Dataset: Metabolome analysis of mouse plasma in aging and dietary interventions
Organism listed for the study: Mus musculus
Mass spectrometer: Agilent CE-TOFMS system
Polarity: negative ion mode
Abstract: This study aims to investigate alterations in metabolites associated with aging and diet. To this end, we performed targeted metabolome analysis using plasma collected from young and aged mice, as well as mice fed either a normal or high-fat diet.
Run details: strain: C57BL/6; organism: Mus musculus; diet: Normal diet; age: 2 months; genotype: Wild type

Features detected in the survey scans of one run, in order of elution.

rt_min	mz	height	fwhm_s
0.39	118.225	2.2e3	8
0.40	118.376	2.2e3	6
0.41	121.137	3.2e3	5
0.41	121.324	2.3e3	8
0.42	59.979	1.3e4	9
0.43	58.732	4.5e3	7
0.44	119.989	7.1e3	7
0.44	60.564	3.8e3	6
0.44	60.836	2.8e3	3
0.47	61.154	2.6e3	5
0.47	118.737	1.8e3	7
0.48	59.941	7.9e3	11
0.48	118.965	1.9e3	7
0.49	59.824	1.0e4	7
0.49	60.167	7.1e3	17
0.49	121.747	1.6e3	5
0.50	59.689	1.3e4	5
0.50	122.042	2.8e3	5
0.50	121.343	2.2e3	5
0.54	120.626	3.7e3	10
0.54	60.623	3.7e3	8
0.54	121.458	2.0e3	7
0.56	58.759	4.2e3	5
0.56	118.572	2.0e3	9
0.56	61.729	1.6e3	7
0.56	73.031	1.5e3	15
0.57	60.673	3.4e3	5
0.57	118.274	2.3e3	6
0.57	118.149	2.2e3	9
0.58	92.134	8.0e3	13
0.58	120.934	2.7e3	5
0.59	121.202	2.5e3	7
0.59	106.022	2.2e3	12
0.59	121.702	1.6e3	7
0.61	121.170	2.6e3	5
0.61	150.049	1.7e3	28
0.62	60.845	2.7e3	7
0.62	91.034	2.2e3	10
0.62	118.934	2.0e3	6
0.63	61.419	1.9e3	9
